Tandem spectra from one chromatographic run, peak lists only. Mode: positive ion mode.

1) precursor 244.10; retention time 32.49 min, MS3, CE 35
-----
85.8349[12]
169.1241[92]
198.1177[1000]
216.0138[53]
225.3250[11]
-----

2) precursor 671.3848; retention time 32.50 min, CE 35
-----
208.1357[63]
209.1594[17]
210.0876[22]
226.1252[56]
227.1755[34]
244.2158[183]
255.2271[151]
272.1588[400]
281.3302[31]
283.0959[28]
300.0386[416]
317.2642[37]
336.3685[36]
354.2955[345]
355.2396[395]
372.2847[182]
383.1958[34]
395.1987[21]
400.0729[25]
410.2457[37]
411.3281[163]
428.2115[1000]
485.3527[35]
507.3755[28]
635.9040[34]
636.5787[65]
653.3857[31]
654.4640[241]
-----

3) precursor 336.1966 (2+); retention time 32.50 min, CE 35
-----
170.0918[16]
244.1910[11]
272.2484[37]
300.1098[51]
327.8252[1000]
354.2227[11]
355.2895[14]
372.2698[75]
428.2392[14]
485.3375[44]
523.4519[14]
540.3168[28]
-----

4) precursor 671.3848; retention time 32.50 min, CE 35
-----
208.0559[49]
226.1242[90]
227.1729[33]
244.1914[162]
255.1653[128]
256.2300[44]
272.1448[287]
273.1907[64]
300.0933[375]
301.1736[67]
317.2476[39]
336.3215[29]
354.2311[309]
355.3101[491]
356.3160[74]
372.3234[227]
373.3304[27]
394.1910[23]
410.3585[33]
411.2361[155]
412.3150[61]
428.2305[1000]
429.3245[263]
485.4811[37]
636.5572[79]
653.3326[37]
654.4400[184]
655.5745[108]
-----

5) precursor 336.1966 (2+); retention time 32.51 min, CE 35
-----
170.0869[11]
244.1918[13]
272.2598[28]
300.1206[50]
327.8868[1000]
328.8109[20]
355.3258[11]
372.2679[64]
373.3683[17]
428.2762[12]
485.3432[39]
523.3277[16]
540.3481[17]
-----

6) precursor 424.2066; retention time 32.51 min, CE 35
-----
148.0093[17]
249.1617[214]
261.1661[11]
277.0577[1000]
406.2542[30]
-----

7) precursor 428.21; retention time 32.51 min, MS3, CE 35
-----
129.8481[12]
159.1315[33]
225.2556[18]
227.1146[16]
234.1598[17]
251.7752[15]
255.1794[10]
269.8383[20]
272.1697[517]
279.5145[71]
280.2639[501]
281.9860[109]
297.3282[18]
299.3882[67]
300.2073[1000]
301.3308[17]
317.1358[70]
351.4044[15]
355.2381[16]
367.2386[11]
383.0979[65]
393.3586[35]
400.1617[75]
411.1773[828]
-----

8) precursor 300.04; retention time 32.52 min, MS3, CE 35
-----
255.2881[58]
272.2390[1000]
283.2979[28]
-----

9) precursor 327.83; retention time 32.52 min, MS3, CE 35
-----
129.0571[38]
144.1834[13]
147.0238[25]
160.1252[27]
170.0315[1000]
170.9741[38]
187.0867[20]
207.9367[14]
226.2131[75]
244.2457[348]
245.0959[19]
252.9576[29]
255.1229[249]
256.2224[89]
271.1447[23]
272.1692[61]
280.2768[22]
280.9923[60]
283.1670[304]
284.2783[20]
300.3572[16]
305.1918[80]
306.7534[20]
310.3114[56]
313.8174[117]
318.6671[30]
319.3385[74]
322.2781[21]
-----

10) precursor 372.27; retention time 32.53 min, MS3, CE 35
-----
207.9954[16]
354.3141[1000]
355.3248[985]
-----

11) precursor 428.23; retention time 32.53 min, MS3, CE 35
-----
151.2184[51]
159.2467[18]
186.9902[12]
226.9799[36]
234.1355[110]
238.1401[28]
255.1504[35]
264.9336[11]
270.4110[50]
272.2683[1000]
280.1567[614]
280.8918[23]
282.2173[148]
283.3533[60]
295.4316[11]
297.2057[95]
299.3728[63]
300.0540[881]
317.2469[111]
326.3952[20]
355.3961[32]
383.2837[59]
394.0367[13]
400.2921[18]
410.1062[85]
411.3234[711]
414.4404[26]
-----

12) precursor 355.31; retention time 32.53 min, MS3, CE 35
-----
112.0965[72]
129.0999[316]
130.0585[676]
147.0497[997]
180.0623[81]
180.9837[395]
186.8166[45]
207.9695[450]
209.0694[1000]
210.1003[82]
213.2493[36]
226.2901[110]
227.1903[253]
244.2366[242]
245.6378[115]
254.1662[87]
258.3138[63]
286.3981[57]
310.1119[33]
337.2364[458]
338.3425[244]
-----

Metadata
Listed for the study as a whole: food metagenome, blank sample
MS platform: LTQ-FT (Thermo Fisher Scientific)
Sample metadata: organism: food metagenome; food: Cheese (Parmesan)
Dataset: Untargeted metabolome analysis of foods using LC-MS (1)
